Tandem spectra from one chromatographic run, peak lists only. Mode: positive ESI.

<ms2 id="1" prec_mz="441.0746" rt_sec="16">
<productMz>203.052 80.947 261.011 82.945 225.033 200.974 135.002 204.053 258.934 165.002 266.074 134.030 263.012 262.016 177.000 195.010 162.051 116.993</productMz>
<height>1.000 0.685 0.414 0.196 0.192 0.132 0.132 0.095 0.094 0.080 0.066 0.065 0.055 0.051 0.042 0.041 0.039 0.038</height>
</ms2>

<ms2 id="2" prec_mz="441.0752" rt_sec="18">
<productMz>203.052 80.947 261.010 82.944 225.034 135.002 266.074 204.056 263.010 134.031 116.992 205.066 263.096 200.973 158.963 262.012 175.119 263.063</productMz>
<height>1.000 0.706 0.261 0.229 0.159 0.143 0.090 0.087 0.082 0.067 0.050 0.048 0.037 0.034 0.030 0.029 0.027 0.024</height>
</ms2>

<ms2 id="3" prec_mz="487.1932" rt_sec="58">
<productMz>487.193 148.061 220.118 202.108 173.128 230.137 221.121 201.122 106.028 149.063 116.070 124.038 136.061 160.062 265.153 382.170 217.117 313.176</productMz>
<height>1.000 0.309 0.264 0.081 0.047 0.040 0.036 0.035 0.032 0.029 0.022 0.021 0.020 0.018 0.018 0.018 0.017 0.016</height>
</ms2>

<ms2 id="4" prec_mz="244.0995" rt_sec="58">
<productMz>124.038 148.061 160.062 220.119 202.108 136.061 119.034 185.082 125.041 149.063 80.049 244.099 137.044 188.091 121.051 106.027 78.033 96.044</productMz>
<height>1.000 0.676 0.235 0.132 0.127 0.113 0.074 0.068 0.053 0.048 0.036 0.033 0.031 0.031 0.030 0.028 0.027 0.027</height>
</ms2>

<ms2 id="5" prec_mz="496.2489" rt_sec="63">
<productMz>233.149 412.207 253.117 184.060 200.091 283.128 267.097 216.122 442.218 239.101 152.070 368.180 218.101 281.111 301.137 317.113 413.208 230.137</productMz>
<height>1.000 0.647 0.302 0.247 0.247 0.228 0.199 0.199 0.182 0.180 0.179 0.178 0.177 0.175 0.167 0.166 0.162 0.154</height>
</ms2>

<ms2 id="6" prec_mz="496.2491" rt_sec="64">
<productMz>233.149 412.207 253.117 283.127 216.123 184.060 368.181 200.090 281.113 267.096 317.112 442.217 152.069 230.137 136.038 218.102 301.137 265.117</productMz>
<height>1.000 0.672 0.321 0.289 0.284 0.278 0.249 0.247 0.238 0.225 0.223 0.210 0.207 0.193 0.184 0.183 0.181 0.181</height>
</ms2>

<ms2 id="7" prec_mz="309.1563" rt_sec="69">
<productMz>275.090 225.075 181.049 129.025 151.038 231.064 173.051 260.067 276.093 280.121 226.078 242.055 182.052 146.035 188.045 169.049 104.106 232.067</productMz>
<height>1.000 0.754 0.604 0.394 0.314 0.289 0.266 0.171 0.159 0.108 0.080 0.064 0.060 0.054 0.053 0.048 0.045 0.044</height>
</ms2>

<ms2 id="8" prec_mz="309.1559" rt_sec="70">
<productMz>275.090 225.075 181.048 129.025 231.064 151.038 173.051 260.066 276.093 280.120 226.078 182.051 242.056 146.035 188.046 169.050 232.068 104.106</productMz>
<height>1.000 0.750 0.606 0.410 0.305 0.304 0.261 0.193 0.150 0.104 0.084 0.071 0.067 0.063 0.058 0.048 0.042 0.042</height>
</ms2>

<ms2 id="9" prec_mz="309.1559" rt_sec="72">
<productMz>275.090 225.075 181.049 129.025 231.064 151.038 173.051 260.067 276.094 280.121 226.078 242.056 182.051 188.046 146.035 153.052 169.049 104.106</productMz>
<height>1.000 0.740 0.647 0.431 0.326 0.302 0.238 0.195 0.160 0.088 0.080 0.077 0.073 0.070 0.067 0.050 0.050 0.048</height>
</ms2>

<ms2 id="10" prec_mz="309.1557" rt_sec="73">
<productMz>275.090 225.074 181.048 129.025 231.064 151.038 173.051 260.067 276.093 280.120 242.056 188.045 182.051 226.078 146.035 232.067 153.052 169.049</productMz>
<height>1.000 0.720 0.686 0.448 0.342 0.309 0.231 0.202 0.161 0.081 0.079 0.076 0.076 0.075 0.073 0.055 0.054 0.052</height>
</ms2>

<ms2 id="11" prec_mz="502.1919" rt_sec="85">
<productMz>220.118 502.192 202.108 160.061 221.121 203.111 121.027</productMz>
<height>1.000 0.506 0.427 0.203 0.134 0.067 0.034</height>
</ms2>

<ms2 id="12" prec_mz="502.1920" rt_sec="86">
<productMz>220.118 502.193 202.108 160.061 221.121 203.111 121.027</productMz>
<height>1.000 0.479 0.444 0.207 0.139 0.061 0.030</height>
</ms2>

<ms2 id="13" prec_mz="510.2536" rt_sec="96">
<productMz>136.074 181.096 292.128 137.078 275.101 230.138 264.130 293.129 258.075 428.179 197.128 476.200 182.099 214.153 212.127 311.159 147.042 202.085</productMz>
<height>1.000 0.471 0.355 0.103 0.101 0.087 0.075 0.073 0.071 0.068 0.065 0.060 0.059 0.057 0.054 0.047 0.046 0.045</height>
</ms2>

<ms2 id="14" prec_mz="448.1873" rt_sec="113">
<productMz>418.650 419.152 195.063 148.060 220.117 419.654 382.170 448.187 202.107 225.073 151.037 342.120 160.061 383.109 221.122 364.160 427.135 196.067</productMz>
<height>1.000 0.512 0.362 0.324 0.232 0.149 0.122 0.118 0.104 0.101 0.076 0.068 0.058 0.056 0.049 0.044 0.043 0.042</height>
</ms2>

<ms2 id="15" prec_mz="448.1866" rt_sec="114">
<productMz>418.650 419.152 148.060 220.117 195.063 419.652 382.169 448.185 202.107 225.074 151.038 160.060 221.122 248.111 275.091 342.119 383.109 351.082</productMz>
<height>1.000 0.553 0.335 0.261 0.251 0.152 0.119 0.111 0.103 0.083 0.063 0.060 0.053 0.048 0.045 0.044 0.043 0.042</height>
</ms2>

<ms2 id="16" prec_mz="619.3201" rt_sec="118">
<productMz>251.089 310.163 252.093 265.106 311.167 540.003 324.178 477.986 321.179 558.011 266.107</productMz>
<height>1.000 0.452 0.149 0.120 0.093 0.073 0.031 0.030 0.029 0.029 0.027</height>
</ms2>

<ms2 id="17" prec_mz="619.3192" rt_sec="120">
<productMz>251.089 310.163 252.094 265.105 311.166 540.002 558.013 324.179 266.108 293.183 477.985 321.178</productMz>
<height>1.000 0.477 0.153 0.119 0.099 0.086 0.028 0.027 0.024 0.023 0.023 0.021</height>
</ms2>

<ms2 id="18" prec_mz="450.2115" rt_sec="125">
<productMz>195.063 151.038 196.066 418.652 160.061 202.108 216.121 366.201 220.115 267.129 221.125 419.153 378.197 146.060 241.099 391.136 230.137 263.132</productMz>
<height>1.000 0.174 0.161 0.158 0.127 0.117 0.111 0.091 0.083 0.075 0.073 0.068 0.064 0.056 0.053 0.050 0.047 0.043</height>
</ms2>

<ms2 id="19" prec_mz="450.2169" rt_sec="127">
<productMz>195.064 151.036 418.650 196.068 216.122 419.148 220.119 241.098 378.200 160.059 267.132 221.126 366.201 202.107 146.057 230.135 391.137 253.120</productMz>
<height>1.000 0.192 0.124 0.118 0.104 0.093 0.092 0.086 0.085 0.084 0.081 0.074 0.070 0.065 0.053 0.053 0.049 0.042</height>
</ms2>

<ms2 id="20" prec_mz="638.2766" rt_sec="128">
<productMz>221.079 579.203 638.278 222.083 580.207 223.084 310.157 177.052</productMz>
<height>1.000 0.328 0.272 0.184 0.109 0.023 0.022 0.022</height>
</ms2>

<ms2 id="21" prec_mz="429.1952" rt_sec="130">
<productMz>251.089 197.126 187.070 310.165 252.092 129.101 84.043 225.119 129.061 241.102 86.094 207.064 173.038 311.156 263.140 70.063 158.086 84.079</productMz>
<height>1.000 0.278 0.248 0.150 0.144 0.078 0.064 0.062 0.049 0.049 0.048 0.044 0.033 0.032 0.031 0.030 0.029 0.029</height>
</ms2>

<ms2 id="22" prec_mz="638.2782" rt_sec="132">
<productMz>221.079 579.202 638.278 222.082 580.204 136.073 177.055 273.071</productMz>
<height>1.000 0.247 0.226 0.115 0.071 0.034 0.026 0.022</height>
</ms2>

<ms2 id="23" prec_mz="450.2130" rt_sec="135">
<productMz>195.063 151.038 196.068 366.200 216.123 267.134 221.128 378.200 391.134 227.082 297.145 258.132 150.090 207.113 247.104 255.079 396.210 195.019</productMz>
<height>1.000 0.221 0.168 0.118 0.101 0.069 0.069 0.064 0.062 0.057 0.052 0.045 0.045 0.044 0.037 0.037 0.036 0.035</height>
</ms2>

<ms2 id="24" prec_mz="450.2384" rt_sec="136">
<productMz>195.063 151.037 196.067 378.198 267.131 227.083 216.121 391.138 221.125 366.197 247.108 396.213 205.096 150.092 219.114 136.076 198.112 379.202</productMz>
<height>1.000 0.146 0.112 0.086 0.085 0.073 0.058 0.055 0.051 0.049 0.046 0.045 0.035 0.035 0.035 0.032 0.031 0.031</height>
</ms2>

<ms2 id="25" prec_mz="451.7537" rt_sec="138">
<productMz>195.063 151.037 267.131 196.067 216.123 366.202 391.136 378.198 221.126 314.227 86.097 247.105 396.201 298.172 187.066 445.242 194.113 398.173</productMz>
<height>1.000 0.203 0.117 0.103 0.086 0.076 0.075 0.065 0.059 0.045 0.043 0.037 0.031 0.029 0.029 0.028 0.027 0.026</height>
</ms2>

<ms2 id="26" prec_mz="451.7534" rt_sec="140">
<productMz>195.064 151.038 267.135 196.068 378.201 216.123 366.202 314.232 445.250 187.069 391.133 205.095 398.169 297.145 208.096 207.113 86.096 241.128</productMz>
<height>1.000 0.143 0.111 0.109 0.083 0.077 0.067 0.064 0.051 0.050 0.043 0.042 0.037 0.034 0.033 0.031 0.030 0.029</height>
</ms2>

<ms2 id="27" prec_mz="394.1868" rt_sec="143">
<productMz>312.214 253.141 314.229 313.217 149.093 235.131 191.105 254.146 255.157 315.234 193.121 175.110 131.083 147.078 167.105 163.110 133.099 294.205</productMz>
<height>1.000 0.570 0.415 0.137 0.123 0.101 0.094 0.080 0.063 0.062 0.062 0.061 0.055 0.053 0.051 0.039 0.039 0.036</height>
</ms2>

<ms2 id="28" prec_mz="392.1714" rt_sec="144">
<productMz>312.215 253.141 313.219 314.230 191.104 235.131 149.095 254.145 147.079 294.205 131.084 193.121 173.094 165.090 135.079 152.056 163.109 255.153</productMz>
<height>1.000 0.510 0.184 0.118 0.098 0.093 0.093 0.080 0.039 0.038 0.026 0.024 0.023 0.022 0.022 0.020 0.020 0.020</height>
</ms2>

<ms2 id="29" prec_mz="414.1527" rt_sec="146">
<productMz>275.123 414.153 136.060 162.039 235.130 276.126 281.097 355.080 149.094 236.136 312.213 257.114 147.078 294.203 131.082 72.080 191.105 280.189</productMz>
<height>1.000 0.653 0.489 0.278 0.230 0.189 0.153 0.079 0.068 0.056 0.034 0.033 0.032 0.030 0.030 0.029 0.028 0.028</height>
</ms2>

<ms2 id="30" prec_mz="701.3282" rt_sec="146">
<productMz>251.090 310.163 252.093 311.166</productMz>
<height>1.000 0.731 0.137 0.137</height>
</ms2>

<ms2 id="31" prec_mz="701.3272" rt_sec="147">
<productMz>251.089 310.163 311.165 252.093</productMz>
<height>1.000 0.703 0.142 0.139</height>
</ms2>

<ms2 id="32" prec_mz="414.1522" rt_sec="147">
<productMz>275.122 414.153 136.060 235.131 276.127 281.096 162.040 355.080 149.094 280.189 236.135 294.204 147.078 277.130 213.089 257.114 191.104 312.216</productMz>
<height>1.000 0.850 0.405 0.282 0.196 0.156 0.155 0.082 0.069 0.056 0.052 0.042 0.035 0.030 0.030 0.029 0.027 0.024</height>
</ms2>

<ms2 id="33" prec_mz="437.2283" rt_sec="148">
<productMz>312.214 253.141 313.217 241.097 235.129 254.147 191.106 173.035 294.206 173.126 242.100 211.087</productMz>
<height>1.000 0.209 0.186 0.062 0.045 0.043 0.039 0.033 0.031 0.029 0.026 0.024</height>
</ms2>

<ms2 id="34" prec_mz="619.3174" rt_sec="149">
<productMz>251.089 310.162 540.004 252.092 265.104 311.168 558.015 477.985 293.184 311.192 420.212 321.179 565.283 216.122 227.101 450.223 291.168 234.133</productMz>
<height>1.000 0.422 0.218 0.166 0.124 0.099 0.095 0.076 0.066 0.062 0.060 0.059 0.056 0.055 0.054 0.048 0.048 0.046</height>
</ms2>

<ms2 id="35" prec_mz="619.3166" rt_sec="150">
<productMz>251.089 310.163 540.001 252.092 265.106 311.166 477.984 293.183 321.178 216.120 263.173 311.194 558.015 420.212 234.129 291.169 450.223 227.101</productMz>
<height>1.000 0.424 0.221 0.149 0.116 0.101 0.085 0.076 0.072 0.071 0.070 0.060 0.059 0.056 0.053 0.053 0.051 0.049</height>
</ms2>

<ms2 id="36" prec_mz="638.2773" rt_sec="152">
<productMz>221.078 579.204 638.281 222.081 580.212 312.216 251.088 177.051 273.071 145.024</productMz>
<height>1.000 0.240 0.221 0.118 0.079 0.069 0.065 0.037 0.024 0.021</height>
</ms2>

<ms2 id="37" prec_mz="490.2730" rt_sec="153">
<productMz>216.120 311.194 230.137 263.173 198.110 212.126 454.249 234.132 406.230 291.166 241.100 232.115 293.180 273.050 243.041 339.188 265.188 164.106</productMz>
<height>1.000 0.755 0.562 0.470 0.386 0.385 0.383 0.327 0.276 0.232 0.197 0.189 0.189 0.170 0.163 0.161 0.151 0.148</height>
</ms2>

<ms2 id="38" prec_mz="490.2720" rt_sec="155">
<productMz>216.121 230.137 311.193 263.174 212.128 454.255 241.098 234.135 164.105 406.229 291.170 232.112 198.111 273.052 248.150 293.181 86.096 215.136</productMz>
<height>1.000 0.883 0.715 0.577 0.546 0.404 0.393 0.389 0.343 0.321 0.309 0.250 0.248 0.248 0.225 0.213 0.206 0.198</height>
</ms2>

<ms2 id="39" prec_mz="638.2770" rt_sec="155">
<productMz>221.078 638.276 579.203 222.081 580.207 251.089 177.055 310.161 312.210 223.086 635.239</productMz>
<height>1.000 0.256 0.221 0.106 0.076 0.060 0.033 0.025 0.025 0.021 0.020</height>
</ms2>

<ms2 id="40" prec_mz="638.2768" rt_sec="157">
<productMz>221.079 638.275 579.206 222.082 580.205 251.086 177.054 312.214 273.075 635.235 223.086</productMz>
<height>1.000 0.271 0.187 0.107 0.068 0.045 0.036 0.035 0.023 0.022 0.020</height>
</ms2>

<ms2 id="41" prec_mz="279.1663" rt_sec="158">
<productMz>120.079 107.047 200.105 221.078 177.053 145.026 103.053 198.092 121.082 108.053 119.072 222.088 84.044 117.033 177.092 105.042 178.060 146.062</productMz>
<height>1.000 0.430 0.164 0.158 0.112 0.085 0.081 0.065 0.065 0.032 0.026 0.024 0.023 0.023 0.023 0.022 0.022 0.020</height>
</ms2>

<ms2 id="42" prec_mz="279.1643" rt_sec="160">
<productMz>120.079 107.048 200.105 221.079 121.081 177.053 103.053 86.095 198.087 108.052 201.106 145.027 199.096 105.044 178.057 156.073 205.085 110.070</productMz>
<height>1.000 0.925 0.262 0.126 0.101 0.088 0.071 0.057 0.054 0.054 0.039 0.035 0.035 0.033 0.032 0.031 0.028 0.025</height>
</ms2>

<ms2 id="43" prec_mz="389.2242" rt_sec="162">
<productMz>312.214 253.141 179.046 107.047 162.019 149.095 235.132 323.190 147.076 207.061 135.080 212.125 230.136 86.095 313.216 155.076 191.103 294.207</productMz>
<height>1.000 0.669 0.518 0.409 0.320 0.182 0.167 0.129 0.125 0.122 0.120 0.118 0.113 0.110 0.106 0.084 0.082 0.082</height>
</ms2>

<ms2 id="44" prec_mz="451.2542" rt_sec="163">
<productMz>195.063 306.147 151.037 196.065 307.150 216.121 267.132 200.105 136.073 366.201 396.208 378.199 107.047 391.137 247.104 205.093 297.143 245.071</productMz>
<height>1.000 0.251 0.224 0.107 0.067 0.064 0.061 0.054 0.053 0.048 0.042 0.039 0.036 0.036 0.034 0.030 0.029 0.028</height>
</ms2>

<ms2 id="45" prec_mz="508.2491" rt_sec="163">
<productMz>265.115 313.135 232.080 295.124 279.132 424.208 423.222 293.109 187.107 216.121 173.037 277.117 305.111 212.126 327.154 152.069 323.122 230.135</productMz>
<height>1.000 0.842 0.546 0.469 0.381 0.373 0.359 0.339 0.323 0.310 0.263 0.239 0.223 0.202 0.201 0.192 0.188 0.186</height>
</ms2>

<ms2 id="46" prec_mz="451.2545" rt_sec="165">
<productMz>195.063 306.146 151.037 196.068 136.075 216.117 107.048 307.152 366.200 378.202 200.104 451.258 267.130 234.124 391.141 86.094 120.078 150.092</productMz>
<height>1.000 0.244 0.200 0.120 0.105 0.078 0.072 0.070 0.057 0.047 0.044 0.041 0.039 0.035 0.034 0.028 0.028 0.027</height>
</ms2>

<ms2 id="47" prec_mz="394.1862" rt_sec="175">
<productMz>314.229 237.146 296.219 149.094 167.105 255.156 315.233 238.149 151.109 297.223 193.119 175.110 256.159 150.098 131.083 168.109 133.099 147.114</productMz>
<height>1.000 0.565 0.406 0.299 0.279 0.277 0.186 0.093 0.091 0.083 0.080 0.059 0.048 0.040 0.038 0.035 0.032 0.028</height>
</ms2>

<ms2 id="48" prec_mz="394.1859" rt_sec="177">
<productMz>314.229 237.146 296.219 255.156 149.094 167.104 315.233 238.149 193.119 151.110 175.109 297.222 256.160 316.237 131.084 136.073 150.096 168.107</productMz>
<height>1.000 0.487 0.318 0.297 0.295 0.280 0.168 0.078 0.073 0.068 0.059 0.057 0.049 0.031 0.030 0.029 0.029 0.026</height>
</ms2>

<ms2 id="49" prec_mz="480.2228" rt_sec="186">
<productMz>225.073 226.076 181.048 216.121 396.210 237.121 265.115 297.141 480.217 150.090 426.219 198.110 285.141</productMz>
<height>1.000 0.134 0.126 0.068 0.060 0.044 0.037 0.033 0.032 0.027 0.026 0.021 0.020</height>
</ms2>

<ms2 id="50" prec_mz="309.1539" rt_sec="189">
<productMz>251.088 129.024 151.037 173.050 175.037 207.063 147.042 252.092 274.044 275.088 181.047 225.073 275.051 259.021 231.062 119.047 250.081 146.034</productMz>
<height>1.000 0.828 0.592 0.469 0.344 0.289 0.142 0.138 0.119 0.103 0.087 0.072 0.068 0.067 0.066 0.064 0.059 0.051</height>
</ms2>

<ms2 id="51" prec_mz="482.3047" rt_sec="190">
<productMz>216.120 253.163 301.116 482.304 412.183 400.183 225.073 213.121 207.110 430.193 247.105 150.089 270.189 255.131 237.121 198.111 185.101 331.125</productMz>
<height>1.000 0.844 0.748 0.732 0.621 0.561 0.540 0.527 0.375 0.306 0.296 0.293 0.284 0.276 0.269 0.246 0.242 0.234</height>
</ms2>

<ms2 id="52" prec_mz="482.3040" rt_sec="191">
<productMz>148.060 220.117 301.115 216.120 400.182 412.182 207.110 213.121 430.194 150.088 198.111 247.104 255.130 202.107 331.127 237.119 253.163 235.106</productMz>
<height>1.000 0.730 0.707 0.625 0.469 0.363 0.306 0.253 0.215 0.207 0.196 0.196 0.195 0.193 0.170 0.161 0.155 0.145</height>
</ms2>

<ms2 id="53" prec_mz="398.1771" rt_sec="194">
<productMz>251.088 148.059 220.116 252.091 310.162 207.062 179.068 175.036 202.106 120.078 105.032 253.162 213.121 207.109 149.061 183.146 136.061 221.120</productMz>
<height>1.000 0.424 0.227 0.151 0.123 0.103 0.102 0.071 0.071 0.060 0.055 0.047 0.042 0.041 0.039 0.036 0.030 0.030</height>
</ms2>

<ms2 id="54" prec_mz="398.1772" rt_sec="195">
<productMz>251.088 148.060 220.116 252.092 310.162 136.073 179.068 207.062 202.106 175.037 213.121 237.120 149.062 105.032 253.163 192.100 120.079 207.110</productMz>
<height>1.000 0.469 0.243 0.153 0.124 0.120 0.114 0.087 0.075 0.065 0.049 0.043 0.042 0.042 0.041 0.041 0.035 0.030</height>
</ms2>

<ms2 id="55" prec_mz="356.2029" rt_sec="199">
<productMz>211.094 183.063 155.068 123.042 155.115 200.137 141.100 86.095 212.097 183.111 356.202 140.045 129.100 136.073 132.099 95.047 316.183 166.083</productMz>
<height>1.000 0.300 0.283 0.270 0.218 0.217 0.156 0.137 0.087 0.087 0.071 0.061 0.057 0.047 0.043 0.032 0.031 0.028</height>
</ms2>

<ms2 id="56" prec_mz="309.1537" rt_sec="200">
<productMz>129.024 251.088 151.037 173.050 175.037 207.063 274.044 275.087 147.042 181.047 146.035 231.062 275.051 252.091 250.080 171.147 225.073 247.058</productMz>
<height>1.000 0.653 0.646 0.496 0.224 0.192 0.126 0.117 0.104 0.097 0.096 0.087 0.086 0.083 0.082 0.078 0.077 0.064</height>
</ms2>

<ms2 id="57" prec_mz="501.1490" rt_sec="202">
<productMz>207.062 133.041 175.037 221.078 501.149 208.066 147.041 232.115 295.092 134.043 351.104 468.267 135.037 176.040 382.168 420.245 119.047 369.113</productMz>
<height>1.000 0.899 0.302 0.259 0.186 0.134 0.077 0.060 0.060 0.056 0.050 0.041 0.038 0.036 0.034 0.030 0.028 0.028</height>
</ms2>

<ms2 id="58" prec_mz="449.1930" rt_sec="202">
<productMz>251.088 107.047 130.048 211.018 107.992 382.167 148.059 220.116 310.162 207.063 195.063 265.027 252.093 175.036 177.030 202.106 179.068 389.119</productMz>
<height>1.000 0.619 0.563 0.376 0.271 0.264 0.262 0.219 0.195 0.195 0.173 0.159 0.152 0.125 0.092 0.090 0.085 0.075</height>
</ms2>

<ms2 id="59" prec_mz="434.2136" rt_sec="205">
<productMz>193.083 183.063 107.047 155.068 123.042 434.213 87.043 252.157 194.087 184.066 140.045 95.048 156.072 108.050 251.089 258.131 348.119 253.160</productMz>
<height>1.000 0.967 0.574 0.570 0.402 0.384 0.205 0.181 0.127 0.110 0.095 0.074 0.051 0.049 0.048 0.036 0.035 0.034</height>
</ms2>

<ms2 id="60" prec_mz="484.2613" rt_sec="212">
<productMz>150.075 429.151 213.120 107.048 136.073 129.100 226.116 148.060 220.116 86.095 110.069 251.087 116.068 147.074 430.155 207.062 199.177 194.061</productMz>
<height>1.000 0.427 0.231 0.196 0.155 0.112 0.091 0.090 0.083 0.080 0.073 0.071 0.060 0.059 0.051 0.050 0.049 0.048</height>
</ms2>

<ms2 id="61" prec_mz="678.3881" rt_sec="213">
<productMz>678.388 213.121 466.273 581.334 467.275 239.148 438.278 352.196 214.124 115.084 112.085 310.171 221.079 582.337 676.280 214.152 468.282 675.335</productMz>
<height>1.000 0.144 0.128 0.039 0.037 0.036 0.028 0.020 0.020 0.016 0.013 0.012 0.012 0.011 0.009 0.009 0.009 0.008</height>
</ms2>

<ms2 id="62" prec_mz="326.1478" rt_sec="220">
<productMz>263.089 199.040 264.095 198.096 104.106 326.148 168.059 187.037 131.047 153.053 159.042 191.068 291.084 231.062 152.045 144.100 265.102 160.049</productMz>
<height>1.000 0.411 0.396 0.345 0.335 0.276 0.188 0.178 0.160 0.151 0.141 0.136 0.131 0.128 0.123 0.123 0.118 0.112</height>
</ms2>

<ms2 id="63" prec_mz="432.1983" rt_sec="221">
<productMz>348.120 355.115 291.062 419.193 373.125 343.115 265.083 356.118 283.094 290.078 347.136 418.209 362.135 145.027 146.034 203.091 365.146 293.078</productMz>
<height>1.000 0.746 0.450 0.321 0.257 0.248 0.228 0.174 0.140 0.130 0.123 0.114 0.104 0.103 0.090 0.080 0.078 0.072</height>
</ms2>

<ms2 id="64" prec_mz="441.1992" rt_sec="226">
<productMz>147.042 204.099 382.125 292.199 438.235 383.129 205.103 148.045 439.238 218.115 293.202 275.173 441.199 337.103 305.078 119.047 228.063 306.073</productMz>
<height>1.000 0.764 0.690 0.301 0.256 0.175 0.146 0.130 0.128 0.085 0.082 0.081 0.068 0.065 0.063 0.062 0.041 0.040</height>
</ms2>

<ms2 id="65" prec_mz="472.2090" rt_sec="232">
<productMz>107.048 260.126 154.084 366.167 261.129 108.051 188.069 367.171 364.152 258.110 130.063 155.088 365.157</productMz>
<height>1.000 0.523 0.333 0.297 0.094 0.078 0.076 0.075 0.057 0.035 0.032 0.030 0.029</height>
</ms2>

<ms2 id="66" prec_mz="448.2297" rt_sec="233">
<productMz>197.079 198.082 107.048 183.147 448.231 182.056 387.140 211.142 251.089 342.234 180.085 120.079 176.105</productMz>
<height>1.000 0.119 0.115 0.094 0.053 0.046 0.038 0.037 0.035 0.028 0.026 0.025 0.022</height>
</ms2>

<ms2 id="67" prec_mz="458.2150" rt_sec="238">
<productMz>381.131 399.141 369.131 382.134 400.145 309.110 366.108 370.134 277.084 349.105 383.137 294.086 458.214 290.092 291.098 137.058 245.093 262.096</productMz>
<height>1.000 0.347 0.279 0.274 0.096 0.093 0.080 0.074 0.055 0.038 0.035 0.034 0.032 0.030 0.030 0.029 0.025 0.024</height>
</ms2>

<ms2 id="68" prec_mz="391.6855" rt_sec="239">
<productMz>251.089 107.048 252.093 207.063 175.037 211.153 341.264 228.181 147.041 194.116</productMz>
<height>1.000 0.142 0.125 0.098 0.068 0.050 0.031 0.028 0.026 0.022</height>
</ms2>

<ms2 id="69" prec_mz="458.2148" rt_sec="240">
<productMz>381.131 399.141 369.131 382.134 309.110 400.145 370.134 366.108 277.084 294.087 137.058 291.098 349.103 290.092 458.214 383.137 277.120 245.094</productMz>
<height>1.000 0.330 0.284 0.278 0.095 0.088 0.074 0.073 0.056 0.039 0.034 0.032 0.031 0.030 0.028 0.027 0.027 0.025</height>
</ms2>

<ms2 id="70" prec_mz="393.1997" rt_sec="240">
<productMz>251.089 252.092 207.063 175.037 147.042</productMz>
<height>1.000 0.152 0.110 0.084 0.021</height>
</ms2>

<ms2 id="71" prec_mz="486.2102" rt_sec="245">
<productMz>427.137 221.079 428.139 323.083 429.150 107.048 274.062 412.113 177.054 383.111 486.205 165.053 430.155 351.085 222.083 337.103 324.087 365.098</productMz>
<height>1.000 0.340 0.271 0.260 0.238 0.165 0.086 0.081 0.079 0.074 0.069 0.057 0.053 0.050 0.049 0.045 0.045 0.045</height>
</ms2>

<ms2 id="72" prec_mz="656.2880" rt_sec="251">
<productMz>107.048 294.111 188.069 357.150 316.127 236.106 205.095 311.137 491.100 411.196 312.130 226.118 222.089 340.123 582.259 159.090 243.107 454.202</productMz>
<height>1.000 0.423 0.298 0.282 0.247 0.244 0.216 0.215 0.172 0.169 0.164 0.152 0.146 0.146 0.141 0.141 0.138 0.121</height>
</ms2>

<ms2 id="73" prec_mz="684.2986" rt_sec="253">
<productMz>625.225 607.215 684.299 626.226 608.219 602.258 410.135 411.142 107.047 294.111 292.127 409.127 632.272 311.138 365.101 627.230 496.220 595.212</productMz>
<height>1.000 0.850 0.521 0.437 0.366 0.273 0.257 0.230 0.223 0.222 0.200 0.180 0.178 0.149 0.132 0.121 0.114 0.113</height>
</ms2>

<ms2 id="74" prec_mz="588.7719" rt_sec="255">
<productMz>107.048 188.068 236.104 311.173 146.059 205.095 264.122 359.191 130.064 294.111 310.153 504.246 174.053 341.182 120.079 251.090 159.089 226.116</productMz>
<height>1.000 0.594 0.461 0.440 0.436 0.308 0.285 0.238 0.230 0.214 0.201 0.192 0.176 0.167 0.159 0.153 0.145 0.141</height>
</ms2>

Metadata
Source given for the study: food metagenome
Mass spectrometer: maXis
Material: food and beverage
Method: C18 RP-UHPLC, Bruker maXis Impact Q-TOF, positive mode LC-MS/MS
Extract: ethanol
Data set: Global Foodomics dataset 3500
Tags: food
